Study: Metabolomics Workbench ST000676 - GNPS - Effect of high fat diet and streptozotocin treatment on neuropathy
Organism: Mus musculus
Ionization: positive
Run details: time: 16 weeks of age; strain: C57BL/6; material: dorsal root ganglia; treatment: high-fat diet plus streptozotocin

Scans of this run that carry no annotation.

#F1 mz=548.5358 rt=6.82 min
Major (>20%) at m/z 264.2673,548.5430.
Moderate (5-20%) at m/z 252.2707,282.2848,492.4014,530.5229.
Minor (<5%) at m/z 121.1007,284.2957,518.5517.

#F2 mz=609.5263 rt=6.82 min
Major (>20%) at m/z 591.5635,609.5245.
Moderate (5-20%) at m/z 592.4733.
Minor (<5%) at m/z 121.0985,261.2549,263.2588,269.2346,305.2792,371.3379,591.5309.

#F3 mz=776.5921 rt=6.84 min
Major (>20%) at m/z 387.2900,390.2780,635.5413.
Moderate (5-20%) at m/z 389.3057,510.2977,591.5662.
Minor (<5%) at m/z 361.2752,388.2628,758.5483.

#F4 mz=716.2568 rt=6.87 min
Major (>20%) at m/z 575.5045,601.5235.
Moderate (5-20%) at m/z 184.0722,325.2674,326.2737,327.2816,339.2896,340.2866,377.2626,378.2672.

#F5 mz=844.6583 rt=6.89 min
Major (>20%) at m/z 659.5966,786.6006.
Moderate (5-20%) at m/z 184.0731,703.5663.

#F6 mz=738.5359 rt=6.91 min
Major (>20%) at m/z 738.5457.
Moderate (5-20%) at m/z 361.2746,378.2788,597.5255.
Minor (<5%) at m/z 262.2538,263.2575,280.2967,330.2798,484.2810,558.5425.

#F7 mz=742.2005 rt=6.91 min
Major (>20%) at m/z 601.5217,627.5414.
Moderate (5-20%) at m/z 184.0724,264.2699,562.5529,603.5273,627.5147,627.5590,725.5156.
Minor (<5%) at m/z 725.4863.

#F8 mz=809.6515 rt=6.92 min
Major (>20%) at m/z 184.0737,809.6500.
Minor (<5%) at m/z 626.5178,750.5117,791.6437.

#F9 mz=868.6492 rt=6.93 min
Major (>20%) at m/z 683.5981,810.6012.
Moderate (5-20%) at m/z 184.0740.

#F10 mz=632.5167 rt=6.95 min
Major (>20%) at m/z 335.2608,337.2748,597.4890,615.5024.
Moderate (5-20%) at m/z 261.2240,263.2291.
Minor (<5%) at m/z 243.2099,308.2850,517.3885,614.5190.

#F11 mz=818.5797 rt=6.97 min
Major (>20%) at m/z 633.5826,677.5525,760.5878,818.5888.
Moderate (5-20%) at m/z 184.0734.

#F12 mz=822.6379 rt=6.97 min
Major (>20%) at m/z 624.5697,642.5855,804.6335,822.6290.
Moderate (5-20%) at m/z 264.2690,681.5776.
Minor (<5%) at m/z 184.0729,262.2541,680.5733,764.6031.

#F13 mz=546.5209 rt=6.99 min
Major (>20%) at m/z 262.2549,546.5274.
Moderate (5-20%) at m/z 528.5059,529.3735.
Minor (<5%) at m/z 250.2553,264.2644,280.2601,280.2823,291.2291,516.5213.

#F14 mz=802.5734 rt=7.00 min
Major (>20%) at m/z 413.3055,744.5921,802.5815.
Moderate (5-20%) at m/z 184.0736,390.2780,661.5566.
Minor (<5%) at m/z 415.3221,536.3151,603.5366,640.6282.

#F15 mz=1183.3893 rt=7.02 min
Major (>20%) at m/z 1120.3602,1120.6946,1183.3824.
Moderate (5-20%) at m/z 289.1516,937.1072,993.6566,1050.1926,1087.6776,1139.7065,1173.2668.

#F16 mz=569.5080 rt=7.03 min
Major (>20%) at m/z 313.2762,551.5074,551.5575.
Moderate (5-20%) at m/z 284.2887,569.5147.
Minor (<5%) at m/z 239.2323,239.2502.

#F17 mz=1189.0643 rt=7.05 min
Major (>20%) at m/z 1120.6989,1183.3870,1183.7222.
Moderate (5-20%) at m/z 937.1114,1087.6742,1120.3638,1173.2737,1177.7168,1178.0448,1184.0581.

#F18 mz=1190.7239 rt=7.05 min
Major (>20%) at m/z 1122.0378,1185.0586,1185.3849,1190.7129.
Moderate (5-20%) at m/z 289.1472,1089.0095,1121.7052,1122.3566,1128.0262,1184.7180.

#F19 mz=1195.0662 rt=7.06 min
Major (>20%) at m/z 1120.6982,1121.0308,1183.7207,1184.0498.
Moderate (5-20%) at m/z 937.6039,1087.6725,1173.7640,1178.0435,1189.3901,1189.7279.

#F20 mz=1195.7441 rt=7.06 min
Major (>20%) at m/z 1121.3629,1184.3882,1184.7188.
Moderate (5-20%) at m/z 1088.3529,1121.7030,1140.3787,1178.7252,1190.0642,1190.3948,1195.7458.

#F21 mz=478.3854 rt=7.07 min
Major (>20%) at m/z 88.1137,478.3842.
Moderate (5-20%) at m/z 337.2885,338.3970,460.2929.

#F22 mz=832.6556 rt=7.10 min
Major (>20%) at m/z 774.6030,832.6607.
Moderate (5-20%) at m/z 184.0733.
Minor (<5%) at m/z 773.5172.

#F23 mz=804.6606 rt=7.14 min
Major (>20%) at m/z 746.6068,804.6523.
Moderate (5-20%) at m/z 184.0735.

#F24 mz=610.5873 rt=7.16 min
Major (>20%) at m/z 264.2687,574.5555,592.5664,610.5863.
Moderate (5-20%) at m/z 59.0633,252.2688,282.2794,562.5609.
Minor (<5%) at m/z 534.5314.

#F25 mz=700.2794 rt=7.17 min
Major (>20%) at m/z 311.2675,337.2671,364.2546,388.2643,390.2830,392.2882,559.5120,665.5285.
Moderate (5-20%) at m/z 264.2642,339.2954.

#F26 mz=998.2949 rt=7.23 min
Major (>20%) at m/z 371.0963,998.2928.
Moderate (5-20%) at m/z 281.0500,341.0165,355.0707,429.0962,445.1158,503.1108,788.6061,788.6356.

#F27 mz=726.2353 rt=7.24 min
Major (>20%) at m/z 337.2708,339.2901,388.2596,585.5219.
Moderate (5-20%) at m/z 390.2687,390.2916,585.5403,587.5522,683.4754,683.4994.

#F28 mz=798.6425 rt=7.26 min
Major (>20%) at m/z 600.5732,618.5815,780.6364,798.6406.
Moderate (5-20%) at m/z 262.2534,588.5737,636.5927.
Minor (<5%) at m/z 264.2686,602.5904,657.5733.

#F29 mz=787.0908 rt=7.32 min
Major (>20%) at m/z 184.0732.
Moderate (5-20%) at m/z 185.0762.
Minor (<5%) at m/z 768.6497.

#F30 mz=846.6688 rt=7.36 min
Major (>20%) at m/z 788.6166,846.6656.
Moderate (5-20%) at m/z 184.0736.

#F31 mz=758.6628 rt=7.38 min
Major (>20%) at m/z 578.5789,740.6308.
Moderate (5-20%) at m/z 184.0729,264.2688,265.2721,560.5693,576.5731,577.5709.
Minor (<5%) at m/z 266.2760,596.5858.

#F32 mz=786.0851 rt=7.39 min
Major (>20%) at m/z 184.0731,768.6362.
Moderate (5-20%) at m/z 588.5703,606.5830,767.6476.
Minor (<5%) at m/z 264.2669.

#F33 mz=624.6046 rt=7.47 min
Major (>20%) at m/z 264.2715,606.5842,624.6100.
Moderate (5-20%) at m/z 59.0625,588.5628,588.5855.
Minor (<5%) at m/z 252.2645,252.2773,327.2506,576.5764.

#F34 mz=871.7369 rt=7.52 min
Major (>20%) at m/z 686.6165,813.6830.
Moderate (5-20%) at m/z 184.0738,687.6312.

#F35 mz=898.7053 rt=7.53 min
Major (>20%) at m/z 713.6403,840.6478.
Moderate (5-20%) at m/z 184.0737.

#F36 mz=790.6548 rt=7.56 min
Major (>20%) at m/z 184.0733,185.0761,605.5494.
Moderate (5-20%) at m/z 186.0777,262.2529,264.2690,610.5911,628.6037.
Minor (<5%) at m/z 612.6096.

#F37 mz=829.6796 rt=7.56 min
Major (>20%) at m/z 794.6476,812.6586,829.6722.
Moderate (5-20%) at m/z 184.0728,614.5913,632.5966,649.6310,667.6407.
Minor (<5%) at m/z 262.2522,811.6765.

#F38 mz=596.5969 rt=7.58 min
Major (>20%) at m/z 578.5842,596.5975.
Moderate (5-20%) at m/z 266.2825,284.2924,312.3257.
Minor (<5%) at m/z 302.3108,560.5692,561.4691.

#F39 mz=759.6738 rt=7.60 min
Major (>20%) at m/z 184.0733,579.5893,597.6017.
Moderate (5-20%) at m/z 578.5895,596.5970,741.6385.
Minor (<5%) at m/z 97.0768,284.2957,561.5803.

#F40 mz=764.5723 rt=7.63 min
Major (>20%) at m/z 663.4555,764.5757.
Moderate (5-20%) at m/z 102.1288,551.3326,607.3910.
Minor (<5%) at m/z 101.1083,184.0743,495.2642.

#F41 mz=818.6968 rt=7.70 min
Major (>20%) at m/z 603.5895,621.6002,783.6550,801.6641,818.6937.
Moderate (5-20%) at m/z 264.2687,731.5779.
Minor (<5%) at m/z 602.5862,620.5979,633.5826.

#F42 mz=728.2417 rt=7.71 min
Major (>20%) at m/z 339.2894,390.2777,587.5433.
Moderate (5-20%) at m/z 292.3015,337.2765,462.2852,462.3065.

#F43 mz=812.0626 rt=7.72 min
Major (>20%) at m/z 184.0719,631.6207,649.6342.
Moderate (5-20%) at m/z 264.2690,265.2695,602.5860,630.6130,632.6186,648.6249,794.6371.

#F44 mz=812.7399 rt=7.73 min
Major (>20%) at m/z 184.0736.
Moderate (5-20%) at m/z 632.6157,650.6364,794.6572,795.6753.
Minor (<5%) at m/z 649.6328,811.0887.

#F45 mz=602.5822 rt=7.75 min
Major (>20%) at m/z 264.2681,602.5883.

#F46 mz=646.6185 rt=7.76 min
Major (>20%) at m/z 264.2693,628.6028,646.6134.
Moderate (5-20%) at m/z 252.2684,616.6053.
Minor (<5%) at m/z 282.2786,368.4219.

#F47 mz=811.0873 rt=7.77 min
Major (>20%) at m/z 184.0739,264.2686,627.5885,630.6172,648.6294,751.5828,792.6759,793.6782.
Moderate (5-20%) at m/z 649.6302,751.5475.

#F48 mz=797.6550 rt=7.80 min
Major (>20%) at m/z 617.6072,779.6579,797.6506.
Moderate (5-20%) at m/z 262.2515,263.2563,599.5992,738.5509.
Minor (<5%) at m/z 616.6060,635.6140,656.5677.

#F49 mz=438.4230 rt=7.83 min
Major (>20%) at m/z 338.3799,396.4170.
Moderate (5-20%) at m/z 368.3990,378.1344,378.4109.
Minor (<5%) at m/z 282.3192,368.3744.

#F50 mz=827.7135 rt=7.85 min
Major (>20%) at m/z 629.6052,630.6174,647.6158,792.6705,809.6702,810.6837.
Moderate (5-20%) at m/z 184.0728,262.2528,264.2687,612.6053.

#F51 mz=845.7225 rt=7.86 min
Major (>20%) at m/z 184.0728,185.0784,648.6223,660.6095,666.6358,769.6622,787.6629,810.6710,828.6887.
Moderate (5-20%) at m/z 186.0757.

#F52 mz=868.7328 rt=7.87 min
Major (>20%) at m/z 792.6724,868.7352.
Moderate (5-20%) at m/z 630.6196,810.6819.
Minor (<5%) at m/z 59.0637,264.2693,612.6062,648.6268,865.9592.

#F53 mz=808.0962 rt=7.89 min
Major (>20%) at m/z 262.2487,622.6116,628.5986,646.6068.
Moderate (5-20%) at m/z 390.2745,419.3481,604.5954,630.6005,640.6305,667.6069.

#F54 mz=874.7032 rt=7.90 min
Major (>20%) at m/z 689.6429,816.6507.
Moderate (5-20%) at m/z 184.0733.

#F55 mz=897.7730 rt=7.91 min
Major (>20%) at m/z 630.6170,712.6263,792.6716,810.6721,839.6942,897.7790.
Moderate (5-20%) at m/z 207.9962,648.6255,690.6545,837.6978.

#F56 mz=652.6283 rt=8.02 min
Major (>20%) at m/z 634.6351.
Moderate (5-20%) at m/z 264.2704,355.2865,379.2847,575.5060,616.6002.
Minor (<5%) at m/z 407.3188,604.5952.

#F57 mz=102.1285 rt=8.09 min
Major (>20%) at m/z 60.0479,60.0841,102.1290.
Minor (<5%) at m/z 58.0687.

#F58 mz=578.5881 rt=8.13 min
Major (>20%) at m/z 578.5850.
Moderate (5-20%) at m/z 266.2850,312.3273,520.5359,560.5688,560.5933.
Minor (<5%) at m/z 59.0632,284.2908,301.1440,576.6489.

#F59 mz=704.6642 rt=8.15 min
Major (>20%) at m/z 704.6662.
Moderate (5-20%) at m/z 59.0637.
Minor (<5%) at m/z 184.0692,184.0762,313.2623,313.2750,563.5352,606.5705,628.5788,628.6064.

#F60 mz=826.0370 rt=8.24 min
Major (>20%) at m/z 645.6390,807.6887.
Moderate (5-20%) at m/z 262.2510,263.2552,627.6142,627.6388,630.6190,644.6337,663.6582,664.6653.

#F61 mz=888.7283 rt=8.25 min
Major (>20%) at m/z 703.6596,830.6635.
Moderate (5-20%) at m/z 184.0718.

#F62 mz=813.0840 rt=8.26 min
Major (>20%) at m/z 264.2684,632.6311,650.6429,794.6837.
Moderate (5-20%) at m/z 184.0726,265.2710,614.6174,614.6407,633.6366,795.6899.

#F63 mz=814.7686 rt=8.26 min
Major (>20%) at m/z 184.0728,424.4864,634.6372,796.6904.
Moderate (5-20%) at m/z 264.2668,265.2709,616.6269,633.6359,652.6500,673.6127.

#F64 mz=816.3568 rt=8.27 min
Major (>20%) at m/z 184.0730,185.0757.
Moderate (5-20%) at m/z 125.0001,798.6931,814.0909.

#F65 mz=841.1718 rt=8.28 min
Major (>20%) at m/z 184.0729,822.7075,841.1641.
Moderate (5-20%) at m/z 660.6540,823.7069.
Minor (<5%) at m/z 265.2723,642.6445,778.6085,781.6021,782.5773.

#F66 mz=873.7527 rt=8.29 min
Major (>20%) at m/z 815.6982,873.7490.
Moderate (5-20%) at m/z 184.0726,688.6277,797.6941.

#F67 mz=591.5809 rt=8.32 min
Major (>20%) at m/z 354.4094,574.3976,591.5870.
Moderate (5-20%) at m/z 59.0632,250.2547,533.5594,573.5682,573.5942,573.6199,574.4216.

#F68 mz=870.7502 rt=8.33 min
Major (>20%) at m/z 184.0734,632.6344,794.6870,812.6983.
Moderate (5-20%) at m/z 59.0637,264.2690,614.6230,650.6443,867.9243.

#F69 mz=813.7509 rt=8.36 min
Major (>20%) at m/z 615.6266,633.6367,795.6891.
Moderate (5-20%) at m/z 264.2687,265.2720,614.6241,617.6421,632.6349,651.6486.
Minor (<5%) at m/z 603.6271.

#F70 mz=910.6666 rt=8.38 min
Major (>20%) at m/z 492.3730,910.6651.
Moderate (5-20%) at m/z 850.6492.
Minor (<5%) at m/z 432.3529,520.5567,552.3921,612.4232,850.6940,851.5759,852.6930.

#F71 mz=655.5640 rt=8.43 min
Major (>20%) at m/z 637.6541,655.5642.
Moderate (5-20%) at m/z 311.2352.
Minor (<5%) at m/z 293.2289,383.3097,385.2776,605.5507,619.6107,637.5360,637.5649.

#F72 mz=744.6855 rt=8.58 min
Major (>20%) at m/z 354.4098.
Moderate (5-20%) at m/z 308.2949,339.2862,603.5387,744.6857.

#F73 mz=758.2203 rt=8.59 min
Major (>20%) at m/z 758.2225.
Moderate (5-20%) at m/z 184.0730,281.0507,341.0203,429.0857,503.1086,617.5821.
Minor (<5%) at m/z 339.2918,367.3249,415.0299.

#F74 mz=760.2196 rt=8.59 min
Major (>20%) at m/z 184.0725,369.3357,392.2928,619.6014,760.2194.
Moderate (5-20%) at m/z 281.0543,397.3692.
Minor (<5%) at m/z 364.2606,492.3495,742.6035.

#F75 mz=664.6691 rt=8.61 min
Major (>20%) at m/z 496.2671,552.3350,608.3973,646.6462,664.6705.
Moderate (5-20%) at m/z 264.2675,341.3051,495.2622,551.3305,629.5435.

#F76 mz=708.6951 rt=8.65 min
Major (>20%) at m/z 663.4568,708.6978.
Moderate (5-20%) at m/z 59.0638,551.3310,607.3928,650.6855,690.6823.
Minor (<5%) at m/z 354.4075,354.4247,607.4147.

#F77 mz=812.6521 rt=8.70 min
Major (>20%) at m/z 794.6849,812.6590.
Moderate (5-20%) at m/z 264.2684,390.2774,392.2926,421.3689,423.3845,632.6352,671.6339.
Minor (<5%) at m/z 614.6233.

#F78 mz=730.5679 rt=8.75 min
Major (>20%) at m/z 339.2893,392.2915,730.5713.
Moderate (5-20%) at m/z 589.5556.
Minor (<5%) at m/z 294.3142,307.2997,340.2934,340.3977,462.2967.

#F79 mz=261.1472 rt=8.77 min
Major (>20%) at m/z 98.9756,99.9795,158.9978,159.0377,200.0582.
Moderate (5-20%) at m/z 141.0065,159.9991,160.0366,201.0701,243.1146.

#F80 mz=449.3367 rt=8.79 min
Major (>20%) at m/z 59.0640,449.3425.
Minor (<5%) at m/z 171.1460.

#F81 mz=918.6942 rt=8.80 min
Major (>20%) at m/z 690.6423,918.6891.
Moderate (5-20%) at m/z 689.6444,831.6461,831.6788,860.6974.
Minor (<5%) at m/z 735.6362,830.6660,859.6163,859.6901.

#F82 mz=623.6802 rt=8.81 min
Major (>20%) at m/z 536.5764,623.6796.
Moderate (5-20%) at m/z 88.1133.

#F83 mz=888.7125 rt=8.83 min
Major (>20%) at m/z 689.6436,830.6655,888.7121.
Moderate (5-20%) at m/z 703.6564,872.7104.
Minor (<5%) at m/z 184.0719,687.6362,853.7191,853.7456,871.7306.

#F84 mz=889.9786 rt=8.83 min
Major (>20%) at m/z 354.4080,690.6469,831.6693,889.9807.
Moderate (5-20%) at m/z 689.6483,704.6535,830.6641.
Minor (<5%) at m/z 184.0735,831.7089,873.7338.

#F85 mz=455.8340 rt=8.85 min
Major (>20%) at m/z 321.2115,407.3166,455.8373.
Moderate (5-20%) at m/z 322.2060.
Minor (<5%) at m/z 163.0152.

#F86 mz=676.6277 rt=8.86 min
Major (>20%) at m/z 292.3008,389.3073,641.5917,658.6506,659.5994.
Moderate (5-20%) at m/z 264.2673,315.2650,391.3178,640.6487.
Minor (<5%) at m/z 280.2998.

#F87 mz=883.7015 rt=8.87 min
Major (>20%) at m/z 872.7115,883.6975.
Moderate (5-20%) at m/z 184.0737,711.6257,835.6198,873.7182.

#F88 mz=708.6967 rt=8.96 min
Major (>20%) at m/z 407.3155,409.3328,411.3472,603.5361,708.6956.
Moderate (5-20%) at m/z 59.0629.
Minor (<5%) at m/z 435.3447,575.5020,650.6255,663.4615.

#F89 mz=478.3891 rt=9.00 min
Major (>20%) at m/z 88.1134,478.3857.

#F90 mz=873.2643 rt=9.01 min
Major (>20%) at m/z 184.0732.
Moderate (5-20%) at m/z 185.0761,870.9177.
Minor (<5%) at m/z 124.9999.

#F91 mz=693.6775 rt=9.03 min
Major (>20%) at m/z 414.2643,415.2699,578.5226.
Moderate (5-20%) at m/z 59.0632,301.1436,413.2659,592.6356,634.6619,635.6138,635.6497.

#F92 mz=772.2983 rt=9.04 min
Major (>20%) at m/z 221.0838,295.1035,601.5178.
Moderate (5-20%) at m/z 184.0734,207.0323,281.0528,339.2915,369.1235.
Minor (<5%) at m/z 754.6120,754.6369.

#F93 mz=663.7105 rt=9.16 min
Major (>20%) at m/z 439.2013,495.2647,551.3256,576.6052,607.3888,663.7069.
Moderate (5-20%) at m/z 88.1125,383.1403.
Minor (<5%) at m/z 327.0790.

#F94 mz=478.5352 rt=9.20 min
Major (>20%) at m/z 88.1128,478.5342.

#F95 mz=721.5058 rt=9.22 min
Major (>20%) at m/z 721.5042.
Moderate (5-20%) at m/z 397.2727,606.5515.
Minor (<5%) at m/z 59.0630,347.2948,425.4001,606.5867,680.6190,704.6061,704.6174.

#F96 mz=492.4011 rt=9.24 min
Major (>20%) at m/z 102.1278,492.4014.
Moderate (5-20%) at m/z 363.1734,475.3059.
Minor (<5%) at m/z 282.3100.

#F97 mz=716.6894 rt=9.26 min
Major (>20%) at m/z 59.0633,716.6931.
Moderate (5-20%) at m/z 699.5943.
Minor (<5%) at m/z 339.2876,378.2750,429.3128,601.5200,609.2697,699.6305,699.6799.

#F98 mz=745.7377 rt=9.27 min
Major (>20%) at m/z 466.5317,467.5373.
Moderate (5-20%) at m/z 354.4066,355.4140,604.5417.
Minor (<5%) at m/z 88.1142.

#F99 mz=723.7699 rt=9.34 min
Major (>20%) at m/z 663.4524,688.6290.
Moderate (5-20%) at m/z 88.1127,339.2931,340.2938,423.3827,424.3873,426.4051,706.6479,723.7689.

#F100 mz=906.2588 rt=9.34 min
Major (>20%) at m/z 906.2610.
Moderate (5-20%) at m/z 355.0700,429.0904.
Minor (<5%) at m/z 221.0845,281.0545,295.0977,341.0167,503.1117,847.6681,889.2408.

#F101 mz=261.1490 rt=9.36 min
Major (>20%) at m/z 98.9749,99.9793,141.0082,158.9979,159.0333,220.0562.
Moderate (5-20%) at m/z 140.0042,201.0559,201.0661,244.1598.

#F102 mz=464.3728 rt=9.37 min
Major (>20%) at m/z 74.0980,447.3326,464.3781.
Moderate (5-20%) at m/z 88.1121,102.1306,279.1611,343.0106,447.1248.
Minor (<5%) at m/z 147.0661,292.3063.

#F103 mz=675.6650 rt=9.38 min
Major (>20%) at m/z 640.6289.
Moderate (5-20%) at m/z 360.3518,675.6635.

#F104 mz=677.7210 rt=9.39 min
Major (>20%) at m/z 590.6268,642.6358.
Moderate (5-20%) at m/z 361.3571,362.3582,677.7212.
Minor (<5%) at m/z 360.3558,641.6286.

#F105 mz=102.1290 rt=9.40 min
Major (>20%) at m/z 60.0474,60.0837,102.1282.
Moderate (5-20%) at m/z 58.0681,74.0979.
Minor (<5%) at m/z 57.0729.

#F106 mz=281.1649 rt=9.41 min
Major (>20%) at m/z 149.0229,150.0263,151.0281,281.1642.
Moderate (5-20%) at m/z 206.0892,207.0924.
Minor (<5%) at m/z 121.0288,122.0322,205.0863.

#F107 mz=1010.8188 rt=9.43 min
Major (>20%) at m/z 992.8502.
Moderate (5-20%) at m/z 264.2701,313.2739,549.4907,574.5581,592.5660.

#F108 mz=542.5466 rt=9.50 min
Major (>20%) at m/z 506.5674.
Moderate (5-20%) at m/z 225.0056,507.3348,525.3430.
Minor (<5%) at m/z 222.9933,235.0314.

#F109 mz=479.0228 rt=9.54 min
Major (>20%) at m/z 88.1127.
Moderate (5-20%) at m/z 89.1155.

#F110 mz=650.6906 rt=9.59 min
Major (>20%) at m/z 592.6409,650.6939.
Moderate (5-20%) at m/z 59.0632.

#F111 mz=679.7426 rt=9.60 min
Major (>20%) at m/z 592.6402,679.7453.
Moderate (5-20%) at m/z 88.1132.

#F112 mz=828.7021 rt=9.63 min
Major (>20%) at m/z 810.6773,828.6985.
Moderate (5-20%) at m/z 573.4799,587.5086,599.4984,630.6102,648.6273,687.6234.
Minor (<5%) at m/z 531.4536,741.4706.

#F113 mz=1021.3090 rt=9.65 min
Major (>20%) at m/z 1002.8786,1003.8755,1021.3083.
Moderate (5-20%) at m/z 264.2701,576.5762,602.5876.
Minor (<5%) at m/z 59.0627,577.5700,603.5912,620.5962.

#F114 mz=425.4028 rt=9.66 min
Major (>20%) at m/z 301.3282,425.3981.
Moderate (5-20%) at m/z 300.3257.
Minor (<5%) at m/z 71.0873,83.0896,123.1166,283.3208,285.3359,300.3521,369.3846.

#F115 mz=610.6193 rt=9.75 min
Major (>20%) at m/z 610.6174.
Moderate (5-20%) at m/z 281.2840,295.3019,323.3328,354.3679,372.3805,550.5553,592.6140.
Minor (<5%) at m/z 282.3105,550.5853.

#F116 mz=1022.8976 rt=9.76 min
Major (>20%) at m/z 1004.8789,1022.8906.
Moderate (5-20%) at m/z 596.5989,604.5993.
Minor (<5%) at m/z 264.2672,578.5909,606.6166,622.6174,624.6291,744.6630.

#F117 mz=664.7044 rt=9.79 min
Major (>20%) at m/z 496.2702,552.3297,606.6505,608.3934,664.7078.
Moderate (5-20%) at m/z 284.2964,440.2031,495.2643,551.3325,646.6173.

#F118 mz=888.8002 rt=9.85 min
Major (>20%) at m/z 888.7936.
Moderate (5-20%) at m/z 88.1130.
Minor (<5%) at m/z 184.0720,601.5255,603.5323,629.5422,703.6586,703.6957,870.7708,871.7396.
